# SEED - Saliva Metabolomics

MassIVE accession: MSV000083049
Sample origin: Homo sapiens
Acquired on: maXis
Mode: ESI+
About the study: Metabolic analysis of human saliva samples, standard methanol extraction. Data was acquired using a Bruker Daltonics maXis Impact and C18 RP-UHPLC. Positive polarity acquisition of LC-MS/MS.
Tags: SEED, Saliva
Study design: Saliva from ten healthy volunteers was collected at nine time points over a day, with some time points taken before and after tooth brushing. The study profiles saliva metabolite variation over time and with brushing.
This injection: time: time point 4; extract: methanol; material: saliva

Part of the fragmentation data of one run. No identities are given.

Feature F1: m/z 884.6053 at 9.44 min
<mz>264.2671 884.6056</mz>
<int>1 100</int>

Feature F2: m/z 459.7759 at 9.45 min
<mz>176.9680 184.0256 218.9831 236.9909 252.2677 264.2693 265.2733 282.2825 339.2036 410.2191</mz>
<int>9 9 8 9 11 100 18 9 15 9</int>

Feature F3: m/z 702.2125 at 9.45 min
<mz>223.0644 281.0513 285.0096 299.0626 341.0157 355.0712 356.0716 359.0266 371.1001 429.0870</mz>
<int>28 21 30 30 18 100 40 29 29 21</int>

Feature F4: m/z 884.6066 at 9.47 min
<mz>264.2679 884.6069</mz>
<int>1 100</int>

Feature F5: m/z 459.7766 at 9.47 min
<mz>176.9713 200.9699 236.9942 252.2689 264.2701 265.2717 279.0010 282.2762 339.2052 341.2052</mz>
<int>8 12 9 8 100 27 12 14 14 10</int>

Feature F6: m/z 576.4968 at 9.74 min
<mz>95.0875 264.2684 282.2795 291.2812 558.4956 573.4959 574.5011 576.4970</mz>
<int>2 3 2 2 3 32 13 100</int>

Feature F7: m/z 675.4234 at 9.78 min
<mz>137.0594 184.0729 184.1329 343.7697 534.4718 537.5118 538.5225 585.5309 673.5075 675.4250</mz>
<int>3 3 4 4 5 5 5 3 15 100</int>

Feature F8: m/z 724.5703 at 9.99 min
<mz>184.0741 361.2708 469.2777 685.4338 724.5698</mz>
<int>1 1 1 1 100</int>

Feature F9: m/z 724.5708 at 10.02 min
<mz>184.0758 361.2762 362.2802 364.2592 469.2699 625.5116 685.4342 721.4780 722.5122 724.5685</mz>
<int>5 6 2 1 1 2 4 2 5 100</int>

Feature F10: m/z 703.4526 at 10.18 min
<mz>223.0641 355.0739 356.0707 359.0258 559.4693 635.4629 636.4716 700.4924 701.4268 703.4532</mz>
<int>1 2 1 2 2 2 2 1 1 100</int>

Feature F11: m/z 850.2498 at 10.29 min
<mz>223.0641 285.0108 299.0633 341.0195 355.0705 356.0705 357.0667 359.0299 371.1011 429.0886</mz>
<int>23 17 31 15 100 33 16 25 32 22</int>

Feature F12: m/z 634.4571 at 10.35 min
<mz>80.9493 495.4394 576.4948 577.4988 578.5060 585.5325 631.4893 631.5359 632.4927 632.5397</mz>
<int>8 11 100 41 7 18 19 21 7 9</int>

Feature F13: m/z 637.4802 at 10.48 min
<mz>283.2641 311.3032 495.4341 634.5121 635.4503 635.5121 635.5360 637.4803</mz>
<int>4 4 8 8 4 6 7 100</int>

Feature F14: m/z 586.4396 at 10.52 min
<mz>211.0948 237.1107 348.2547 362.1880 418.2496 419.2537 474.3118 475.3177 530.3731 531.3832</mz>
<int>11 12 17 26 42 21 100 42 30 13</int>

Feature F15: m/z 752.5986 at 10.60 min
<mz>184.0711 578.5193 579.5265 749.5152 752.6005</mz>
<int>1 1 1 1 100</int>

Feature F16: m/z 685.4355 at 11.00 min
<mz>685.4352</mz>
<int>100</int>

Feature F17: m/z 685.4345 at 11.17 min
<mz>90.9769 615.4926 616.4927 617.4996 683.4197 683.5989 685.4350</mz>
<int>3 62 20 5 4 3 100</int>

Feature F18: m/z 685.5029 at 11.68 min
<mz>301.2084 617.5101 618.5150 619.5085 620.5266 682.5645 683.5363 683.6345</mz>
<int>4 100 40 6 6 4 4 5</int>

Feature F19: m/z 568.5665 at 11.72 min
<mz>282.2798 300.2908 301.2909 310.3126 311.3099 312.3265 328.3236 550.5590 566.6223 568.5637</mz>
<int>84 100 18 21 10 43 22 10 18 55</int>

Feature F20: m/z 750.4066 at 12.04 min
<mz>709.3797 710.3835 711.3800 712.3820 713.3835</mz>
<int>100 51 55 19 5</int>

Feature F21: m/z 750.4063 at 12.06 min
<mz>709.3796 710.3822 711.3792 712.3820</mz>
<int>100 49 53 20</int>

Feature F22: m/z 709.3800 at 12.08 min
<mz>216.9229 653.3205 693.3532 694.3534 707.1655 707.4925 707.5947 709.3819</mz>
<int>3 3 3 2 3 2 2 100</int>

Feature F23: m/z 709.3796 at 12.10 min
<mz>80.9501 216.9236 631.4252 693.3459 695.3572 705.6414 706.4736 706.6202 707.4520 709.3793</mz>
<int>2 3 2 3 2 2 3 3 3 100</int>
